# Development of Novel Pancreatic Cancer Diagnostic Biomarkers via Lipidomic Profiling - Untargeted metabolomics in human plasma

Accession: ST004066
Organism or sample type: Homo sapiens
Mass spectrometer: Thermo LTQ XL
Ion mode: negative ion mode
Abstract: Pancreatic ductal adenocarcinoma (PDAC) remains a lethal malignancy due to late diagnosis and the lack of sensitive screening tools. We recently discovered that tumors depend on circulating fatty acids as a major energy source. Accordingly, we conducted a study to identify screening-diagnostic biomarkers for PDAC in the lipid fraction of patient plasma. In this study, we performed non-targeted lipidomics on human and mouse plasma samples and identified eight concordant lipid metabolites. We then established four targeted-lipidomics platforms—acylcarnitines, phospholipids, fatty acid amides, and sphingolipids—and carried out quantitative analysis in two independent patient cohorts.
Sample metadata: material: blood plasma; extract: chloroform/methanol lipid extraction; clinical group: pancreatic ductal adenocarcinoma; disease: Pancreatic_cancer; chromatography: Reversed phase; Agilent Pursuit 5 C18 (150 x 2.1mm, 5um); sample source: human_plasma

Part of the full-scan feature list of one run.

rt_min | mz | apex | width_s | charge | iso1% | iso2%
5.39 | 321.3 | 1.3e5 | 8 | - | - | -
5.39 | 201.1 | 1.2e5 | 6 | - | - | -
5.40 | 229.2 | 1.3e5 | 5 | - | - | -
5.40 | 187.1 | 1.2e5 | 5 | - | - | -
5.40 | 243.2 | 1.2e5 | 8 | - | - | -
5.42 | 215.2 | 9.7e4 | 5 | - | - | -
5.43 | 215.1 | 6.7e4 | 10 | - | - | -
5.45 | 187.1 | 1.2e5 | 12 | - | - | -
5.45 | 243.2 | 9.4e4 | 37 | - | - | -
5.45 | 201.1 | 7.3e4 | 9 | - | - | -
5.49 | 405.3 | 9.8e4 | 4 | - | - | -
5.49 | 139.0 | 7.2e4 | 26 | - | - | -
5.49 | 419.3 | 7.2e4 | 5 | - | - | -
5.49 | 433.3 | 6.6e4 | 11 | - | - | -
5.49 | 447.4 | 6.2e4 | 8 | - | - | -
5.49 | 391.3 | 5.6e4 | 5 | - | - | -
5.55 | 91.0 | 3.1e4 | 4 | - | - | -
5.56 | 885.5 | 1.3e5 | 9 | 1 | 51 | -
5.56 | 201.1 | 3.5e4 | 4 | - | - | -
5.72 | 173.1 | 8.0e4 | 4 | - | - | -
5.76 | 355.3 | 4.7e4 | 12 | - | - | -
5.77 | 159.1 | 3.3e4 | 8 | - | - | -
5.80 | 381.3 | 5.0e4 | 5 | - | - | -
5.84 | 117.0 | 4.5e4 | 16 | - | - | -
5.87 | 145.1 | 3.3e4 | 27 | - | - | -
5.87 | 159.1 | 3.1e4 | 8 | - | - | -
5.88 | 215.1 | 4.9e4 | 36 | - | - | -
5.88 | 341.3 | 3.8e4 | 11 | - | - | -
5.95 | 215.2 | 5.6e4 | 44 | - | - | -
5.95 | 201.1 | 4.6e4 | 50 | - | - | -
5.96 | 229.2 | 7.6e4 | 35 | - | - | -
5.96 | 181.0 | 4.0e4 | 10 | - | - | -
5.96 | 425.4 | 3.8e4 | 40 | - | - | -
5.96 | 327.3 | 3.6e4 | 53 | - | - | -
5.96 | 293.2 | 3.6e4 | 37 | - | - | -
5.97 | 285.2 | 5.2e4 | 38 | - | - | -
5.97 | 341.3 | 3.4e4 | 30 | - | - | -
6.03 | 719.5 | 7.4e4 | 11 | - | - | -
6.07 | 643.6 | 5.5e4 | 5 | - | - | -
6.08 | 173.1 | 1.1e5 | 22 | - | - | -
6.13 | 745.5 | 1.1e5 | 8 | 1 | 43 | -
6.17 | 383.4 | 2.8e4 | 4 | - | - | -
6.23 | 181.0 | 3.7e4 | 18 | - | - | -
6.24 | 173.1 | 1.2e5 | 9 | - | - | -
6.24 | 229.2 | 7.8e4 | 5 | - | - | -
6.24 | 271.2 | 5.6e4 | 43 | - | - | -
6.24 | 355.3 | 3.0e4 | 11 | - | - | -
6.25 | 201.1 | 7.9e4 | 48 | - | - | -
6.26 | 187.1 | 7.9e4 | 59 | - | - | -
6.26 | 243.2 | 6.5e4 | 55 | - | - | -
6.26 | 257.2 | 5.9e4 | 20 | - | - | -
6.26 | 215.2 | 5.5e4 | 26 | - | - | -
6.27 | 103.0 | 2.7e4 | 5 | - | - | -
6.37 | 733.5 | 4.2e4 | 4 | - | - | -
6.38 | 229.2 | 7.2e4 | 21 | - | - | -
6.42 | 159.1 | 5.1e4 | 47 | - | - | -
6.44 | 383.4 | 2.7e4 | 6 | - | - | -
6.48 | 201.1 | 5.8e4 | 5 | - | - | -
6.48 | 145.1 | 4.9e4 | 43 | - | - | -
6.48 | 800.5 | 2.3e4 | 3 | - | - | -
6.49 | 138.0 | 3.5e4 | 32 | - | - | -
6.49 | 131.1 | 2.7e4 | 16 | - | - | -
6.49 | 213.0 | 2.4e4 | 55 | - | - | -
6.52 | 824.5 | 6.4e4 | 8 | 1 | 47 | -
6.56 | 243.2 | 3.7e4 | 6 | - | - | -
6.59 | 173.1 | 1.1e5 | 5 | - | - | -
6.60 | 201.1 | 5.0e4 | 5 | - | - | -
6.62 | 800.5 | 1.7e4 | 5 | - | - | -
6.71 | 747.6 | 2.5e5 | 8 | 1 | 45 | 10
6.71 | 91.0 | 2.3e4 | 45 | - | - | -
6.72 | 737.5 | 1.3e4 | 4 | - | - | -
6.81 | 850.6 | 6.4e4 | 8 | 1 | 51 | -
6.87 | 773.6 | 1.7e4 | 5 | - | - | -
6.88 | 776.5 | 2.0e4 | 5 | - | - | -
6.94 | 826.6 | 1.0e5 | 8 | 1 | 49 | 14
6.94 | 582.5 | 1.2e4 | 5 | - | - | -
7.00 | 233.2 | 7.3e3 | 8 | - | - | -
7.01 | 852.6 | 1.1e4 | 7 | - | - | -
7.11 | 802.6 | 1.1e5 | 12 | 1 | 47 | 13
7.18 | 250.1 | 1.3e5 | 34 | 1 | 15 | -
7.22 | 829.6 | 1.7e4 | 8 | - | - | -
7.24 | 159.1 | 3.0e4 | 9 | - | - | -
7.24 | 215.2 | 2.6e4 | 23 | - | - | -
7.24 | 131.1 | 1.6e4 | 8 | - | - | -
7.25 | 173.1 | 7.5e4 | 9 | - | - | -
7.25 | 187.1 | 4.2e4 | 10 | - | - | -
7.25 | 229.2 | 3.6e4 | 14 | - | - | -
7.25 | 201.1 | 3.6e4 | 9 | - | - | -
7.25 | 138.0 | 2.6e4 | 7 | - | - | -
7.25 | 293.2 | 1.7e4 | 4 | - | - | -
7.28 | 239.1 | 1.6e4 | 15 | - | - | -
7.38 | 722.5 | 1.3e5 | 6 | 1 | 48 | -
7.38 | 285.2 | 3.3e4 | 20 | - | - | -
7.39 | 395.4 | 6.3e4 | 10 | - | - | -
7.39 | 409.4 | 5.5e4 | 10 | - | - | -
7.39 | 423.4 | 4.8e4 | 10 | - | - | -
7.39 | 313.3 | 3.4e4 | 14 | - | - | -
7.39 | 367.4 | 3.0e4 | 7 | - | - | -
7.39 | 355.3 | 2.5e4 | 15 | - | - | -
7.39 | 369.3 | 2.3e4 | 10 | - | - | -
